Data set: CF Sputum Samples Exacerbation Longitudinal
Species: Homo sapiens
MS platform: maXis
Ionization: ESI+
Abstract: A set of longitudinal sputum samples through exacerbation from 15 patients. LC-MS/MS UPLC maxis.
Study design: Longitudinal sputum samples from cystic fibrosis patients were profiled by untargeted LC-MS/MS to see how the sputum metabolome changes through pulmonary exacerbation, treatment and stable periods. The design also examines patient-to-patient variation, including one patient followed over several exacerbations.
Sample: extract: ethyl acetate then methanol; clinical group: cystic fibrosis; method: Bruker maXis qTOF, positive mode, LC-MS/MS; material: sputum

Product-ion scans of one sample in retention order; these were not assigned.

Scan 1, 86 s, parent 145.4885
[88.953 30] [97.958 37] [104.009 28] [106.963 30] [117.058 25] [122.019 26] [124.975 47] [133.980 100] [134.942 24] [142.987 59]

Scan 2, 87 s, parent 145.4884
[97.960 40] [106.964 85] [115.971 37] [116.058 56] [124.015 44] [124.975 80] [128.050 45] [133.980 100] [142.984 85] [143.075 38]

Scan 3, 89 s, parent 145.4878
[97.990 49] [106.003 44] [106.963 87] [115.971 52] [117.061 48] [118.066 50] [124.975 100] [133.980 50] [142.985 82] [143.988 69]

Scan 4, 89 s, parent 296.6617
[129.096 100] [137.080 72] [140.030 71] [142.003 78] [144.036 97] [147.116 72] [185.136 74] [234.980 90] [242.907 72] [263.940 71]

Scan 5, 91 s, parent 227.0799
[116.974 95] [138.962 95] [146.916 54] [152.952 86] [176.982 96] [177.919 56] [182.935 63] [184.005 56] [186.971 54] [200.950 100]

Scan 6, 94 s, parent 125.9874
[88.956 40] [97.989 32] [106.960 9] [116.934 100] [120.939 36] [122.935 28]

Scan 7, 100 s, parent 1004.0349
[443.841 20] [466.800 11] [486.882 13] [724.200 11] [827.162 15] [943.999 100] [944.998 38] [945.084 17] [945.992 17] [950.809 11]

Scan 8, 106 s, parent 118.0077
[97.993 96] [103.057 100]

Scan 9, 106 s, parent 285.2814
[95.087 39] [194.907 41] [200.927 65] [206.883 71] [239.939 41] [245.932 49] [260.916 65] [261.922 41] [263.862 41] [269.918 100]

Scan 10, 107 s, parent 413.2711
[246.935 43] [265.079 45] [292.912 77] [307.908 45] [316.859 52] [331.210 59] [332.867 60] [334.870 62] [368.887 100] [388.901 53]

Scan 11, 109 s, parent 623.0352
[341.110 32] [397.294 31] [448.368 29] [454.181 34] [455.992 39] [477.996 68] [493.809 33] [540.013 36] [545.820 29] [623.032 100]

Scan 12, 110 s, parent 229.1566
[101.949 60] [116.075 78] [131.093 68] [138.965 100] [140.964 59] [155.923 64] [173.929 63] [180.922 66] [191.940 72] [200.953 100]

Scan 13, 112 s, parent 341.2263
[110.070 100] [230.938 19] [236.193 22] [261.913 28] [276.171 26] [292.064 19] [314.925 22] [319.725 19] [321.400 22] [332.051 19]

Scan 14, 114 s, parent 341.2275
[110.072 100] [226.147 15] [236.176 15] [237.179 29] [271.714 15] [274.219 27] [280.166 17] [329.886 23] [338.919 16] [341.224 17]

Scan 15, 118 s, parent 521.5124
[364.112 63] [395.488 100] [405.007 58] [421.137 58] [425.030 58] [428.133 71] [480.494 59] [489.494 63] [491.177 64] [498.487 61]

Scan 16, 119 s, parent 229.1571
[98.001 66] [122.947 56] [146.916 52] [152.962 100] [158.974 56] [163.940 85] [176.990 61] [194.914 61] [200.949 54] [212.929 80]

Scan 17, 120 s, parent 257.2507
[152.951 31] [172.889 34] [176.942 50] [201.924 32] [216.937 43] [218.936 36] [234.943 52] [236.952 100] [240.016 32] [254.965 33]

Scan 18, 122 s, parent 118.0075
[98.471 86] [102.960 100]

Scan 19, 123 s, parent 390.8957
[132.108 56] [149.023 100] [241.083 44] [292.905 45] [294.905 54] [312.909 52] [329.899 54] [330.388 38] [351.864 37] [370.874 49]

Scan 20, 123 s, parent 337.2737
[136.069 54] [233.770 51] [237.234 53] [262.864 53] [292.908 71] [294.922 62] [298.911 72] [299.909 53] [314.918 100] [334.886 51]

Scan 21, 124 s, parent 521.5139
[116.069 47] [368.982 45] [387.423 51] [390.823 43] [395.483 48] [424.472 82] [433.490 47] [474.836 88] [498.494 59] [507.499 100]

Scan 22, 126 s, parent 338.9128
[110.071 64] [260.907 58] [263.187 60] [284.883 73] [290.898 100] [291.897 63] [294.920 75] [298.926 86] [314.904 67] [337.111 58]

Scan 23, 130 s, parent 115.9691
[97.993 54] [100.961 49] [110.999 51] [111.966 100] [114.099 85]

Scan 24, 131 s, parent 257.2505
[106.962 53] [154.960 65] [198.919 89] [200.929 100] [202.923 81] [203.951 51] [218.938 87] [234.942 63] [236.949 57] [254.955 63]

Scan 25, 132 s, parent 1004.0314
[377.328 14] [825.960 19] [832.189 19] [848.667 12] [943.568 12] [944.000 100] [944.314 11] [945.006 41] [946.007 22] [946.168 11]

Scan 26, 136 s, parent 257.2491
[164.924 67] [168.903 52] [173.995 49] [200.922 100] [203.919 50] [212.921 87] [220.950 48] [234.939 64] [236.951 56] [240.146 49]

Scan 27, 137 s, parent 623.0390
[381.701 27] [428.846 22] [477.990 23] [479.275 23] [483.519 22] [491.804 24] [540.012 52] [541.013 29] [558.023 26] [623.037 100]

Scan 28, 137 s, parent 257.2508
[124.975 80] [158.930 60] [185.903 47] [194.907 66] [200.928 94] [216.938 53] [234.938 53] [236.951 100] [238.949 52] [240.933 99]

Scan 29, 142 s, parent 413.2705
[211.092 54] [279.928 89] [289.925 52] [308.909 57] [317.856 56] [352.872 97] [368.887 100] [370.889 89] [372.853 52] [373.176 64]

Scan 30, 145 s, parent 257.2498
[124.973 43] [194.914 61] [198.928 96] [200.926 64] [208.101 46] [214.964 43] [218.937 100] [234.947 71] [236.946 54] [252.954 42]

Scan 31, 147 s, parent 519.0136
[376.877 52] [400.159 60] [414.846 56] [440.376 55] [442.500 83] [451.497 65] [451.817 53] [480.487 100] [498.503 83] [507.498 60]

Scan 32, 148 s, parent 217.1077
[128.989 47] [134.943 73] [146.066 44] [146.916 47] [149.983 46] [152.957 62] [162.974 100] [185.946 44] [199.998 82] [200.954 91]

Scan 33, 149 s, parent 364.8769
[141.102 48] [199.111 77] [208.107 39] [227.103 45] [244.171 100] [280.884 39] [297.902 58] [300.904 42] [305.866 45] [307.863 38]

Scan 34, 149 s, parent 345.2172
[129.107 64] [131.048 57] [140.072 67] [187.145 100] [224.895 48] [267.922 53] [273.074 52] [290.912 49] [295.105 51] [302.910 53]

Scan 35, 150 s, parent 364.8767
[129.103 46] [131.083 16] [136.075 15] [141.104 20] [169.100 27] [187.129 14] [199.112 48] [227.105 42] [244.168 100] [297.192 17]

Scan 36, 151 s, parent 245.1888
[113.083 52] [116.937 80] [174.949 50] [176.900 56] [183.960 50] [191.926 61] [194.979 61] [195.906 75] [230.933 55] [239.936 100]

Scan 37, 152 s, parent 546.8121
[227.102 40] [333.722 32] [393.226 32] [415.345 36] [433.760 100] [434.262 42] [434.772 31] [436.342 31] [471.469 33] [546.805 90]

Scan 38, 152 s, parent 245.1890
[136.066 53] [140.011 62] [164.981 77] [166.064 57] [178.915 60] [190.924 61] [191.945 55] [208.941 63] [230.935 60] [239.936 100]

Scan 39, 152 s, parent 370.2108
[120.081 86] [129.103 100] [147.114 71] [201.138 58] [225.902 58] [245.053 60] [257.117 52] [261.952 53] [264.179 52] [354.890 60]

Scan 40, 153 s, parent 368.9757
[129.103 100] [147.112 23] [157.098 20] [169.099 22] [199.105 23] [226.158 54] [244.169 63] [245.171 20] [323.216 20] [359.241 21]

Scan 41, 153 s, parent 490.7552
[129.104 100] [145.099 66] [159.076 29] [173.090 36] [230.112 36] [243.143 34] [348.213 39] [387.478 40] [455.264 35] [463.517 30]

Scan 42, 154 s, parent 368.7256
[129.102 100] [141.104 27] [214.141 43] [226.154 37] [227.109 16] [235.158 25] [244.169 60] [297.194 22] [298.936 16] [323.220 17]

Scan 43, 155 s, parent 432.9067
[110.073 77] [129.106 70] [167.064 58] [185.094 57] [203.103 67] [223.111 48] [265.131 53] [330.925 100] [339.221 47] [357.862 41]

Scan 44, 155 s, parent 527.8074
[126.090 77] [129.100 100] [370.919 56] [389.851 45] [469.291 44] [484.421 47] [493.787 54] [498.505 44] [503.967 56] [524.299 44]

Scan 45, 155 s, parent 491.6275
[119.083 32] [212.098 28] [230.115 100] [359.164 36] [385.115 25] [396.350 27] [410.835 25] [420.484 29] [457.768 26] [489.199 25]

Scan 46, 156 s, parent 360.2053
[112.051 29] [129.103 78] [141.104 47] [169.101 33] [185.094 24] [213.089 37] [244.169 100] [260.924 27] [315.208 27] [320.902 25]

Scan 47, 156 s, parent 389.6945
[149.026 60] [199.108 41] [215.143 100] [217.083 42] [281.126 51] [320.138 49] [336.894 47] [338.152 78] [354.175 63] [370.886 69]

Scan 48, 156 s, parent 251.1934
[97.992 71] [102.053 48] [130.085 67] [162.935 59] [198.925 51] [200.948 84] [201.953 59] [217.935 58] [221.938 50] [234.947 100]

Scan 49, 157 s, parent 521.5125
[218.122 75] [395.486 90] [402.416 45] [424.501 69] [434.797 50] [442.492 100] [443.706 48] [453.994 53] [498.495 75] [507.505 78]

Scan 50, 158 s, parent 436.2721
[129.102 100] [169.097 40] [173.088 42] [226.157 47] [244.168 51] [324.831 31] [329.185 32] [363.661 46] [390.984 32] [400.262 52]

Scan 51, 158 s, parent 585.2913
[127.086 82] [155.084 100] [252.139 44] [323.208 49] [431.201 29] [437.690 29] [523.293 31] [528.258 30] [565.527 31] [568.271 34]

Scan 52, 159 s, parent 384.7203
[155.084 53] [173.094 70] [183.079 40] [211.146 38] [226.159 42] [244.169 100] [245.171 31] [285.181 46] [325.190 67] [358.216 42]

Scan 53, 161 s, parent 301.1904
[110.068 34] [129.102 61] [136.079 27] [137.078 38] [141.106 33] [203.022 27] [249.097 39] [252.932 33] [272.138 100] [289.159 33]

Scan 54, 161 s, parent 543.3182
[198.177 68] [232.097 65] [233.159 66] [269.126 74] [368.987 65] [386.470 66] [403.726 66] [405.023 62] [442.489 62] [451.499 100]

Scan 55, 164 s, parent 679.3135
[101.075 47] [348.170 69] [375.992 40] [389.211 40] [406.185 43] [460.194 43] [508.570 41] [509.697 44] [606.854 43] [679.314 100]

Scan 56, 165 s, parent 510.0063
[112.051 51] [129.099 74] [226.171 55] [244.128 51] [294.150 52] [323.093 53] [370.886 56] [383.722 100] [417.115 50] [422.698 51]

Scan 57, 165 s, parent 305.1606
[110.072 79] [157.914 52] [199.080 51] [199.121 65] [200.109 54] [209.105 76] [227.887 69] [245.897 72] [278.076 54] [305.159 100]

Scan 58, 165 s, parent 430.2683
[129.107 64] [131.120 35] [136.063 34] [141.101 34] [225.127 31] [227.115 41] [229.153 83] [242.153 100] [313.191 42] [342.204 43]

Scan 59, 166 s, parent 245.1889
[97.081 34] [110.075 33] [120.084 100] [129.103 59] [140.959 35] [142.024 34] [159.947 40] [181.985 35] [183.935 38] [240.069 38]

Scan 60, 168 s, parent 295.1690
[110.071 39] [120.082 45] [129.105 63] [136.076 100] [138.024 34] [165.929 33] [179.088 33] [253.099 43] [270.921 37] [289.075 35]

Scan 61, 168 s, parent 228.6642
[98.995 35] [129.102 100] [134.945 40] [168.966 35] [170.967 46] [173.927 35] [186.003 36] [191.943 39] [191.998 38] [210.956 36]

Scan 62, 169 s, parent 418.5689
[136.075 61] [143.116 100] [187.074 46] [229.123 46] [247.113 53] [338.912 47] [356.891 49] [368.894 72] [372.208 48] [385.862 48]

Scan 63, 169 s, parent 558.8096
[129.107 48] [177.088 66] [204.090 48] [229.153 100] [371.195 55] [494.703 49] [504.293 48] [523.762 48] [529.797 51] [541.801 50]

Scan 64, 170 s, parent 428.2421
[136.079 56] [214.115 51] [215.147 100] [245.083 41] [324.702 41] [333.980 43] [360.863 41] [385.670 41] [388.904 52] [419.142 43]

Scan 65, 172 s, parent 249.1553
[129.104 100] [133.976 42] [165.967 45] [179.928 45] [191.944 44] [201.124 73] [209.951 48] [212.919 47] [234.060 44] [240.134 69]

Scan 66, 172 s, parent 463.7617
[129.103 22] [187.110 48] [215.141 100] [334.056 27] [344.193 21] [371.743 22] [388.895 26] [456.215 21] [461.761 22] [462.241 23]

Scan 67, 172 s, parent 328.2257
[110.074 32] [120.083 100] [129.106 31] [136.078 26] [196.045 24] [243.028 20] [258.917 21] [265.062 21] [301.053 20] [316.148 21]

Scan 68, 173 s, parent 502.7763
[118.087 73] [173.092 75] [189.124 63] [242.149 63] [344.198 68] [358.693 61] [399.715 100] [421.737 75] [435.733 62] [493.773 69]

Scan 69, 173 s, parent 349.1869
[120.082 19] [129.106 15] [147.110 22] [167.092 15] [253.134 11] [257.089 12] [285.091 11] [290.900 11] [321.939 12] [349.187 100]

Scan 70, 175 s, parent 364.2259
[199.184 100] [262.935 57] [274.068 58] [281.999 55] [284.129 65] [296.159 55] [302.895 67] [304.148 65] [308.184 56] [313.692 55]

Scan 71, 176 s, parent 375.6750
[110.071 57] [120.079 90] [129.106 100] [185.057 52] [204.079 41] [256.131 73] [308.176 60] [327.058 42] [330.925 44] [354.894 46]

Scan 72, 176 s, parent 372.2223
[129.102 42] [130.109 20] [173.131 100] [174.137 24] [229.159 51] [240.173 20] [251.121 21] [287.888 22] [344.877 21] [354.238 22]

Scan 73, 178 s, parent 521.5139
[129.103 82] [136.076 86] [137.080 85] [155.086 70] [424.481 87] [428.170 67] [442.489 97] [461.758 100] [489.983 69] [508.002 98]

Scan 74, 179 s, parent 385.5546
[136.077 35] [155.081 40] [183.110 46] [201.130 33] [215.140 100] [260.948 34] [271.127 36] [309.181 33] [316.924 36] [343.194 43]

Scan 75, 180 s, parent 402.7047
[110.072 49] [120.084 100] [129.103 86] [166.088 95] [173.133 49] [215.141 47] [247.132 46] [249.106 49] [308.177 58] [332.138 88]

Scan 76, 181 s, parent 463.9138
[110.071 49] [156.083 31] [199.075 37] [215.143 100] [216.101 39] [240.134 35] [244.094 44] [345.664 31] [354.174 50] [388.895 25]

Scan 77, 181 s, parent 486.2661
[129.100 62] [140.070 100] [141.102 75] [147.112 56] [169.098 58] [203.105 98] [205.098 53] [215.142 54] [231.097 68] [243.142 55]

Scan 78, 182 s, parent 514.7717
[129.105 61] [187.073 77] [215.146 100] [233.105 82] [258.115 65] [301.161 85] [315.168 73] [377.089 55] [470.223 89] [477.312 64]

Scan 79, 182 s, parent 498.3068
[115.091 41] [130.087 64] [136.077 58] [159.074 38] [251.112 100] [268.141 81] [336.209 39] [369.230 38] [399.236 57] [498.311 79]

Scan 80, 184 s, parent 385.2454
[120.079 50] [129.102 100] [144.081 62] [201.121 51] [205.109 43] [215.139 69] [274.100 42] [287.858 40] [297.123 43] [379.103 41]

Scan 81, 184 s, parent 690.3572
[185.092 23] [233.089 17] [240.933 18] [256.173 30] [268.129 32] [435.196 100] [436.200 33] [474.256 18] [506.238 16] [553.264 17]

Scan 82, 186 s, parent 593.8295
[183.112 67] [216.148 62] [229.121 87] [406.723 62] [470.769 85] [526.307 100] [535.290 87] [535.789 72] [575.310 66] [585.818 79]

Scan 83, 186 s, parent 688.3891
[154.094 33] [199.109 47] [270.148 42] [387.228 100] [435.196 42] [492.229 37] [617.262 34] [617.811 35] [635.176 34] [662.591 34]

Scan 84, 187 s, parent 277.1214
[107.050 25] [120.082 100] [121.084 36] [134.943 21] [166.088 50] [180.946 26] [195.912 21] [212.942 27] [213.925 26] [234.958 25]

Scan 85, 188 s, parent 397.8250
[110.072 62] [120.082 100] [130.086 73] [136.079 94] [199.181 92] [201.124 59] [277.187 62] [278.099 56] [286.184 70] [375.656 58]

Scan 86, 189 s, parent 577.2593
[145.096 66] [166.084 81] [215.140 97] [229.155 97] [230.157 68] [234.112 100] [277.121 62] [374.199 70] [380.726 56] [381.223 66]

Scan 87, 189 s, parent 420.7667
[129.102 98] [143.119 69] [171.113 91] [199.186 86] [215.142 82] [218.146 84] [243.137 65] [249.128 92] [284.124 100] [308.190 73]

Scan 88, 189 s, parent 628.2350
[185.167 68] [215.139 100] [229.158 94] [338.157 69] [380.664 63] [405.159 67] [416.214 73] [530.309 70] [564.955 64] [571.216 69]

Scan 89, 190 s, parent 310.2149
[129.104 100] [155.085 30] [226.153 36] [230.891 56] [251.153 41] [255.120 34] [264.095 31] [270.925 93] [288.933 78] [291.907 31]

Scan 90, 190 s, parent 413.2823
[120.083 94] [129.103 55] [132.104 58] [240.130 40] [338.025 46] [349.073 38] [350.887 38] [352.869 78] [369.904 39] [370.886 100]

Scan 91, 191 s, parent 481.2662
[110.071 35] [116.033 26] [270.109 25] [278.212 24] [315.660 23] [325.121 23] [352.147 23] [360.204 23] [373.657 24] [481.265 100]

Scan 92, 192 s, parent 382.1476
[106.066 86] [114.037 50] [127.051 77] [160.044 100] [173.072 41] [174.078 41] [178.088 67] [187.056 41] [201.068 93] [247.075 45]

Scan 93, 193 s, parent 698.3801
[127.087 50] [252.139 48] [351.208 46] [358.179 100] [438.236 37] [454.728 37] [459.236 50] [551.367 38] [586.302 38] [698.381 39]

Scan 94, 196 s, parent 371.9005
[129.103 100] [141.102 87] [143.117 87] [189.127 65] [197.138 64] [215.142 66] [229.158 73] [235.117 66] [309.902 91] [354.886 73]

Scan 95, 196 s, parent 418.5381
[173.129 100] [174.131 38] [201.124 38] [244.144 35] [303.087 33] [336.891 32] [354.193 38] [383.188 37] [396.221 35] [413.162 35]

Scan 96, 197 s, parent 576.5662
[185.166 65] [215.139 63] [362.194 100] [391.740 53] [438.357 54] [475.162 51] [490.115 48] [502.791 53] [560.965 52] [574.335 62]

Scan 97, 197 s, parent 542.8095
[188.072 100] [199.182 54] [231.099 33] [242.148 28] [313.185 27] [395.480 32] [442.494 57] [498.493 86] [507.506 95] [508.010 35]

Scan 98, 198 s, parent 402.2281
[137.041 25] [173.129 100] [199.185 38] [201.126 37] [270.930 27] [295.365 25] [324.221 25] [331.399 25] [331.928 28] [372.746 26]

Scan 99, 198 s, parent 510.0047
[120.077 33] [173.132 27] [187.114 30] [229.117 28] [230.080 100] [361.164 33] [388.893 36] [392.201 29] [418.149 27] [465.241 31]

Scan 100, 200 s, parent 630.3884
[287.172 46] [297.159 87] [315.170 100] [382.254 51] [400.255 100] [410.247 47] [428.254 54] [429.251 45] [472.165 43] [523.338 46]

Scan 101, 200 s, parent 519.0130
[143.122 58] [214.165 64] [339.979 57] [388.701 58] [388.842 65] [406.711 66] [442.491 93] [480.485 83] [498.505 67] [507.500 100]

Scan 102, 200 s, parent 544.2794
[201.123 40] [267.143 37] [424.486 31] [442.496 34] [451.498 49] [480.498 35] [489.492 36] [498.498 100] [507.506 82] [508.006 59]

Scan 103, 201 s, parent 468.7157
[120.081 100] [129.103 48] [132.081 73] [147.112 75] [159.094 76] [215.137 85] [260.200 52] [348.995 50] [372.882 49] [389.249 47]

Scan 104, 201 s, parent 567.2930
[120.081 100] [136.075 59] [215.146 60] [270.132 52] [352.211 69] [368.890 49] [492.541 58] [515.770 59] [564.279 55] [565.317 55]

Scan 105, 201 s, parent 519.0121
[129.102 61] [145.100 56] [173.092 58] [318.154 51] [395.487 66] [417.185 51] [442.484 72] [451.490 55] [498.510 100] [507.515 87]

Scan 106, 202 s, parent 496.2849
[129.102 47] [132.104 100] [173.061 72] [189.090 62] [233.152 73] [245.079 45] [246.147 81] [355.157 79] [403.878 52] [462.006 44]

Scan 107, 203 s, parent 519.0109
[173.093 100] [188.071 65] [244.094 63] [357.217 53] [395.485 50] [424.479 75] [442.483 69] [481.775 51] [483.222 53] [498.500 89]

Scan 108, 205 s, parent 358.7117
[173.129 100] [185.104 27] [201.124 24] [237.137 24] [254.162 46] [255.165 20] [260.916 22] [272.177 18] [281.909 20] [320.900 20]

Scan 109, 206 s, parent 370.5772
[127.089 56] [157.137 74] [187.077 60] [235.125 70] [252.909 76] [306.154 77] [329.895 62] [337.890 59] [354.888 91] [355.278 100]

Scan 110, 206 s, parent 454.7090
[120.083 85] [229.158 98] [334.355 63] [336.823 63] [361.149 61] [376.664 67] [390.193 77] [398.169 100] [398.679 83] [431.711 73]

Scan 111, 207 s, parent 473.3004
[215.138 88] [226.120 89] [243.136 74] [278.113 85] [302.152 99] [325.215 100] [360.370 63] [401.043 69] [413.270 78] [471.216 88]

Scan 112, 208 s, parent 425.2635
[129.103 100] [267.056 42] [270.918 43] [297.878 43] [313.211 45] [316.127 41] [337.389 41] [361.784 45] [366.872 42] [420.782 44]

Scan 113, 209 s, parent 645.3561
[245.193 73] [302.152 81] [345.165 73] [411.227 84] [438.723 81] [458.824 73] [485.995 77] [500.897 81] [532.507 100] [542.283 96]

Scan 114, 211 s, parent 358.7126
[173.129 100] [187.085 40] [228.984 38] [252.150 39] [262.916 68] [266.036 41] [277.078 38] [290.905 76] [338.924 42] [355.701 39]

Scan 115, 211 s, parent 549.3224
[173.129 75] [303.135 62] [382.141 61] [427.228 65] [451.506 82] [485.276 64] [510.520 60] [519.011 100] [519.537 76] [547.109 69]

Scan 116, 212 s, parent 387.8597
[149.024 100] [187.111 77] [212.909 65] [261.904 57] [264.147 61] [284.803 58] [317.143 57] [338.728 56] [354.680 60] [356.399 67]

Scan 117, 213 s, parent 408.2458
[129.103 70] [237.144 86] [254.162 84] [302.176 72] [306.868 64] [326.169 70] [326.189 77] [351.704 64] [384.197 73] [401.233 100]

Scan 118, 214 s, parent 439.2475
[117.107 43] [201.123 100] [285.135 42] [287.146 45] [298.888 54] [335.666 40] [338.655 43] [341.400 44] [349.813 40] [363.888 45]
